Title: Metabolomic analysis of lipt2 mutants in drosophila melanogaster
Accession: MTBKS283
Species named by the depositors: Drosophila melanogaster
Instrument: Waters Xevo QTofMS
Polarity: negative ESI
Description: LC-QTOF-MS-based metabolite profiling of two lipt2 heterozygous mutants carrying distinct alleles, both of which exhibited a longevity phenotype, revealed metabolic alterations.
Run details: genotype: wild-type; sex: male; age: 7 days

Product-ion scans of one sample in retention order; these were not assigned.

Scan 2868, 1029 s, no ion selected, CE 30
over 50%:
59.015 / 127.004 / 188.964 / 217.006
15 to 50%:
115.963 / 116.964 / 118.964 / 128.019 / 132.867 / 141.019 / 147.945 / 156.987 / 159.000 / 160.923 / 173.011 / 173.973 / 188.872 / 189.939 / 200.944 / 202.993 / 231.987 / 270.912 / 332.027
up to 15%:
162.629 / 169.326 / 171.412 / 176.487 / 177.694 / 177.761 / 178.514 / 178.616 / 179.490 / 180.493 / 180.663 / 198.475 / 198.564

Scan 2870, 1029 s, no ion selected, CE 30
over 50%:
59.016
15 to 50%:
112.980 / 142.959 / 144.893 / 144.996 / 156.971 / 158.999 / 173.001 / 173.964 / 174.980 / 182.951 / 184.958 / 188.971 / 202.984 / 216.995 / 332.944 / 428.951
up to 15%:
115.972 / 127.007 / 141.027 / 145.974 / 173.418 / 175.301 / 175.360 / 176.946 / 188.597 / 191.341 / 191.473 / 191.579 / 197.458 / 203.965 / 218.414 / 256.977 / 402.952 / 420.913 / 684.764

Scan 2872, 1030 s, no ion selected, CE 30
over 50%:
59.016 / 202.992 / 217.002
15 to 50%:
102.947 / 112.989 / 127.003 / 130.941 / 142.963 / 147.950 / 154.921 / 156.976 / 173.973 / 174.956 / 174.991 / 179.008 / 188.974 / 198.934 / 201.020 / 217.993 / 219.916 / 244.064 / 299.035 / 346.972 / 438.783 / 687.879 / 730.812
up to 15%:
132.618 / 135.186 / 138.509 / 156.407 / 158.420 / 160.413 / 160.509 / 161.354 / 162.621 / 169.747

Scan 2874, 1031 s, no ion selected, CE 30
over 50%:
59.015 / 202.992 / 216.997
15 to 50%:
112.990 / 124.954 / 127.003 / 129.942 / 130.952 / 132.874 / 142.968 / 145.952 / 147.935 / 156.994 / 159.964 / 164.950 / 173.005 / 175.003 / 184.954 / 186.978 / 188.972 / 189.962 / 190.986 / 202.912 / 203.981 / 231.956 / 232.980 / 243.955 / 414.804 / 640.841 / 676.734
up to 15%:
188.641 / 196.711 / 203.499 / 208.522 / 242.576 / 264.342

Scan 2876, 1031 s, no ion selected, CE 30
over 50%:
59.015 / 217.007
15 to 50%:
112.990 / 130.946 / 134.876 / 156.979 / 174.961 / 188.987 / 202.988 / 242.960
up to 15%:
70.070 / 78.965 / 141.019 / 144.988 / 146.393 / 147.927 / 155.355 / 158.999 / 163.293 / 170.516 / 173.017 / 174.363 / 176.470 / 179.651 / 180.966 / 182.972 / 184.967 / 194.989 / 217.470 / 220.349 / 235.673 / 273.595 / 298.931 / 334.897 / 588.950 / 759.782

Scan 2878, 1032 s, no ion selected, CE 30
over 50%:
59.016 / 112.988 / 188.976
15 to 50%:
122.952 / 141.013 / 142.961 / 144.977 / 145.963 / 157.003 / 173.019 / 174.962 / 174.995 / 176.972 / 180.991 / 194.990 / 197.133 / 202.984 / 212.930 / 216.955 / 217.008 / 240.968 / 299.002 / 416.897
up to 15%:
159.603 / 161.354 / 162.419 / 165.292 / 173.267 / 178.735 / 179.269 / 182.458 / 185.727 / 189.268 / 191.622 / 198.591 / 199.593

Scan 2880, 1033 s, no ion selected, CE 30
over 50%:
59.015 / 112.981 / 156.984 / 174.994 / 188.969 / 202.990 / 216.999
15 to 50%:
126.992 / 127.017 / 142.965 / 145.964 / 173.009 / 187.993 / 189.958 / 190.890 / 198.917 / 203.997 / 217.974 / 298.987 / 321.927 / 346.960 / 400.879
up to 15%:
145.343 / 149.648 / 161.249 / 165.708 / 167.344 / 173.769 / 182.586 / 183.513 / 184.372 / 189.364 / 189.556 / 226.346 / 228.392 / 231.613

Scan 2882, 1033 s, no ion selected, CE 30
over 50%:
127.007 / 156.985 / 188.969 / 202.993 / 217.014
15 to 50%:
59.013 / 112.987 / 129.952 / 141.012 / 142.966 / 154.928 / 159.011 / 160.978 / 187.975 / 267.604 / 408.871 / 420.971 / 676.980
up to 15%:
161.580 / 164.291 / 171.495 / 174.513 / 179.396 / 189.556 / 198.636 / 204.559 / 204.613 / 214.385 / 220.697 / 224.291 / 227.617 / 228.382 / 251.664 / 324.349 / 327.841 / 328.000

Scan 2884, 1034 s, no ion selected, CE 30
over 50%:
59.015 / 112.990 / 174.973 / 202.996 / 217.004
15 to 50%:
102.921 / 105.927 / 116.929 / 126.999 / 129.934 / 130.939 / 131.948 / 141.025 / 142.965 / 144.984 / 145.971 / 156.979 / 158.991 / 173.026 / 173.965 / 188.993 / 189.962 / 217.988 / 220.230 / 242.966 / 243.950 / 538.844
up to 15%:
144.214 / 149.275 / 157.289 / 158.229 / 166.664 / 174.471 / 174.773 / 175.461 / 175.553

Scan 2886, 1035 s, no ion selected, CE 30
over 50%:
59.016 / 188.970 / 217.004
15 to 50%:
78.957 / 102.944 / 112.987 / 116.950 / 124.955 / 127.007 / 130.923 / 141.010 / 144.980 / 145.944 / 155.948 / 156.975 / 160.986 / 173.017 / 174.958 / 189.949 / 202.985 / 242.966 / 262.998 / 306.937 / 316.975 / 384.865 / 433.969 / 707.763
up to 15%:
148.448 / 151.718 / 153.472 / 158.436 / 176.251 / 178.641 / 187.250 / 192.395 / 194.706

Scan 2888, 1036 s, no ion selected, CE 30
over 50%:
59.009 / 130.947 / 160.996 / 174.956 / 202.986 / 216.994
15 to 50%:
78.955 / 112.984 / 115.973 / 132.871 / 145.964 / 147.939 / 156.987 / 158.935 / 158.991 / 173.017 / 173.969 / 174.985 / 188.985 / 189.962 / 216.950 / 232.990 / 242.948 / 248.951 / 274.855 / 291.979 / 292.955 / 360.921 / 375.003 / 418.811 / 780.854
up to 15%:
158.771 / 159.315 / 167.336 / 168.264 / 175.629

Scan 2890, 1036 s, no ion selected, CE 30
over 50%:
59.015 / 112.991 / 202.991 / 217.007
15 to 50%:
60.023 / 127.001 / 129.934 / 130.941 / 156.987 / 159.984 / 168.926 / 173.003 / 174.978 / 188.959 / 203.982 / 218.991 / 235.995 / 360.990 / 364.900 / 558.863
up to 15%:
158.364 / 160.260 / 160.502 / 163.552 / 168.346 / 177.668 / 177.753 / 182.380 / 189.277 / 202.686 / 206.604 / 218.377 / 220.282 / 223.532 / 229.419 / 311.822

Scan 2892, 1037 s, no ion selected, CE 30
over 50%:
59.013 / 112.989 / 202.987 / 217.000
15 to 50%:
78.963 / 86.126 / 115.966 / 124.960 / 127.009 / 129.939 / 141.027 / 144.996 / 147.948 / 156.986 / 157.122 / 159.964 / 173.977 / 174.962 / 179.074 / 180.975 / 182.955 / 188.971 / 204.763 / 231.987 / 236.926 / 248.941 / 305.955
up to 15%:
141.351 / 144.481 / 144.664 / 148.803 / 152.476 / 155.418 / 163.301 / 165.300 / 167.656

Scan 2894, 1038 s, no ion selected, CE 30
over 50%:
59.014 / 202.990 / 217.002
15 to 50%:
78.960 / 99.933 / 114.960 / 115.954 / 116.943 / 117.922 / 134.863 / 141.010 / 145.956 / 156.991 / 158.999 / 159.948 / 160.976 / 173.011 / 174.966 / 270.969 / 294.932 / 454.869 / 460.905
up to 15%:
166.263 / 175.369 / 177.508 / 178.244 / 178.497 / 182.629 / 186.583 / 187.389 / 191.736 / 199.593 / 206.641 / 210.293 / 222.358 / 271.366

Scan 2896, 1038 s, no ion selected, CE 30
over 50%:
59.013 / 112.989 / 202.984 / 217.006
15 to 50%:
80.377 / 102.953 / 104.967 / 141.016 / 142.966 / 144.989 / 156.975 / 159.956 / 172.959 / 180.966 / 182.951 / 186.994 / 188.989 / 189.940 / 217.044 / 293.638 / 299.002 / 304.953 / 376.877 / 903.446
up to 15%:
155.639 / 160.285 / 175.285 / 180.417 / 190.737 / 191.332 / 206.495 / 218.733 / 221.716 / 222.301 / 231.700 / 258.631

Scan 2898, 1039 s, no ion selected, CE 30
over 50%:
59.013
15 to 50%:
78.963 / 112.980 / 115.961 / 127.010 / 129.944 / 136.875 / 141.012 / 142.976 / 144.900 / 145.983 / 156.985 / 175.012 / 185.947 / 202.998 / 217.004 / 374.947
up to 15%:
137.020 / 142.787 / 144.451 / 144.672 / 148.595 / 154.502 / 166.615 / 174.421 / 179.447 / 189.321 / 192.765 / 214.451 / 216.545 / 221.734 / 226.451 / 227.454 / 343.956 / 345.228 / 347.943

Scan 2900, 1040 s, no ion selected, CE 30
over 50%:
59.016 / 202.983
15 to 50%:
78.960 / 110.994 / 112.984 / 115.972 / 126.993 / 128.961 / 129.936 / 130.962 / 144.975 / 147.952 / 148.974 / 149.954 / 159.003 / 160.993 / 162.957 / 173.013 / 173.986 / 174.992 / 188.976 / 189.949 / 204.459 / 217.011 / 242.950 / 248.961 / 298.964
up to 15%:
168.239 / 175.637 / 177.313 / 190.395 / 191.429 / 206.495 / 207.370 / 211.481 / 223.541

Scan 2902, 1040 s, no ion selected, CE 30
over 50%:
59.014
15 to 50%:
112.987 / 130.939 / 142.969 / 156.981 / 174.993 / 185.957 / 188.969 / 189.966 / 202.982 / 217.007
up to 15%:
128.964 / 129.945 / 137.002 / 137.905 / 141.016 / 145.964 / 146.965 / 148.479 / 149.616 / 151.234 / 153.252 / 163.495 / 169.401 / 174.957 / 183.349 / 184.364 / 192.712 / 196.982 / 198.349 / 203.969 / 204.917 / 238.999 / 242.936 / 314.902 / 712.853

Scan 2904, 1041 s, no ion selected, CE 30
over 50%:
59.013 / 112.991 / 127.001 / 156.985 / 160.984 / 174.970 / 202.985 / 217.000
15 to 50%:
78.965 / 130.970 / 141.013 / 142.972 / 159.011 / 162.225 / 173.973 / 179.019 / 180.971 / 188.976 / 339.043 / 416.897 / 718.679
up to 15%:
131.766 / 132.399 / 137.592 / 151.413 / 153.739 / 160.309 / 163.722 / 176.352 / 189.286 / 207.297 / 224.556 / 226.451 / 234.681 / 250.450 / 288.960

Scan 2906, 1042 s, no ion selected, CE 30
over 50%:
59.014 / 202.978 / 217.003
15 to 50%:
58.154 / 116.919 / 130.945 / 141.004 / 144.969 / 146.988 / 147.938 / 156.983 / 158.983 / 159.955 / 160.996 / 162.912 / 165.010 / 174.989 / 182.976 / 187.954 / 188.920 / 188.968 / 189.980 / 192.949 / 216.694 / 278.002 / 279.956 / 321.432 / 342.946 / 346.953 / 582.834
up to 15%:
134.516 / 140.223 / 146.300 / 146.669 / 157.535 / 174.547

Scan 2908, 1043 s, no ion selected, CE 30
over 50%:
59.015 / 217.000
15 to 50%:
112.998 / 116.943 / 118.999 / 124.957 / 128.946 / 129.975 / 130.939 / 141.017 / 145.967 / 150.957 / 154.945 / 158.999 / 170.947 / 172.943 / 173.017 / 174.995 / 176.993 / 178.934 / 182.963 / 194.936 / 202.988 / 204.758
up to 15%:
148.340 / 149.221 / 153.566 / 160.710 / 171.702 / 179.532 / 179.660 / 181.654 / 182.278 / 186.358 / 196.675 / 214.293

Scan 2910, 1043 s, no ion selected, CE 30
over 50%:
59.015
15 to 50%:
144.979 / 173.003 / 174.964 / 202.982 / 217.010
up to 15%:
112.987 / 119.006 / 126.995 / 146.416 / 157.305 / 159.779 / 160.759 / 162.710 / 162.742 / 163.382 / 184.743 / 188.885 / 188.964 / 190.561 / 191.543 / 198.279 / 221.471 / 222.585 / 228.709 / 231.961 / 242.956 / 248.606 / 310.920 / 318.903 / 324.853 / 325.914 / 325.984 / 328.910 / 346.930 / 360.989

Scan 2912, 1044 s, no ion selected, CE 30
over 50%:
112.980 / 126.999 / 174.977 / 188.957 / 202.999 / 217.004 / 218.014
15 to 50%:
88.034 / 124.957 / 126.671 / 129.956 / 130.792 / 135.547 / 137.369 / 142.953 / 147.707 / 156.991 / 158.999 / 159.948 / 161.475 / 161.652 / 182.663 / 195.698 / 195.734 / 196.355 / 199.754 / 225.708 / 242.941 / 243.574 / 251.514 / 310.926 / 312.952 / 314.211 / 319.866 / 368.969 / 755.942

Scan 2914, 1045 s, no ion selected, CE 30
over 50%:
59.013 / 112.990 / 174.980 / 217.000
15 to 50%:
59.906 / 130.970 / 141.019 / 144.990 / 145.967 / 146.968 / 156.987 / 159.003 / 161.000 / 173.022 / 202.988 / 242.931 / 270.975 / 334.891 / 378.949 / 392.960 / 424.864
up to 15%:
147.507 / 153.708 / 155.284 / 158.548 / 159.740 / 160.743 / 165.463 / 174.371 / 180.536 / 182.398 / 190.326 / 196.613 / 205.539 / 207.470 / 218.621

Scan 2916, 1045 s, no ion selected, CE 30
over 50%:
59.014
15 to 50%:
112.984 / 114.933 / 116.919 / 119.002 / 127.010 / 141.012 / 145.959 / 156.992 / 158.991 / 160.978 / 180.982 / 187.980 / 188.974 / 202.986 / 206.039 / 214.938 / 217.011 / 242.976 / 248.961 / 319.866 / 672.903
up to 15%:
176.378 / 179.286 / 180.681 / 180.741 / 185.718 / 188.432 / 191.341 / 193.760 / 198.287 / 200.660 / 217.525 / 219.624 / 222.311 / 240.359

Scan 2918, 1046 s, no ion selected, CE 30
over 50%:
59.014 / 173.017 / 216.997
15 to 50%:
102.960 / 112.986 / 129.996 / 134.884 / 142.965 / 145.940 / 147.939 / 156.989 / 159.955 / 189.949 / 192.963 / 202.980 / 203.097 / 238.994 / 248.991 / 263.004 / 360.984 / 422.907 / 871.750
up to 15%:
190.518 / 196.621 / 208.276 / 212.478 / 217.619 / 218.574 / 221.583 / 223.674 / 240.359 / 242.526 / 247.557 / 252.672 / 264.549 / 266.356

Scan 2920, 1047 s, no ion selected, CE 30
over 50%:
59.017
15 to 50%:
60.021 / 78.963 / 112.983 / 115.961 / 116.317 / 126.988 / 132.976 / 141.013 / 144.939 / 144.982 / 156.982 / 160.967 / 172.954 / 173.013 / 174.957 / 202.978 / 217.008 / 254.913
up to 15%:
169.475 / 177.508 / 178.709 / 189.469 / 192.668 / 197.628 / 199.629 / 203.318 / 203.454 / 216.479 / 221.611 / 290.654 / 305.517 / 312.964 / 313.593 / 318.938 / 323.151

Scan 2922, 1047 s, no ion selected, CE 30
over 50%:
59.018 / 112.991 / 156.987 / 202.991 / 217.007
15 to 50%:
78.960 / 126.985 / 136.724 / 136.961 / 141.298 / 141.607 / 142.972 / 146.254 / 154.471 / 158.999 / 159.459 / 160.502 / 160.976 / 161.004 / 165.365 / 166.410 / 168.428 / 173.009 / 173.961 / 174.949 / 179.023 / 180.621 / 182.535 / 182.852 / 202.289 / 203.952 / 211.435 / 212.930 / 228.546 / 332.852 / 332.947

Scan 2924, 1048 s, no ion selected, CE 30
over 50%:
59.014 / 217.009
15 to 50%:
112.984 / 121.491 / 124.960 / 126.999 / 129.939 / 129.971 / 130.944 / 156.973 / 159.039 / 160.995 / 173.004 / 174.991 / 180.975 / 188.963 / 189.954 / 202.990 / 210.978 / 558.886
up to 15%:
128.504 / 132.465 / 133.298 / 141.374 / 145.481 / 155.213 / 160.212 / 160.694 / 163.503 / 165.235 / 169.302 / 178.718 / 186.453 / 197.726 / 285.328 / 302.928

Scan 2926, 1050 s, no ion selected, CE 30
over 50%:
59.016 / 174.967
15 to 50%:
112.992 / 130.946 / 142.966 / 203.001 / 217.014
up to 15%:
92.031 / 118.974 / 124.681 / 127.443 / 130.742 / 131.627 / 133.306 / 134.057 / 144.977 / 148.602 / 149.702 / 157.007 / 159.611 / 160.971 / 184.954 / 194.617 / 207.645 / 211.453 / 212.440 / 228.718 / 254.600 / 269.416 / 285.039 / 301.958 / 303.172 / 313.064 / 320.876 / 450.930 / 559.910
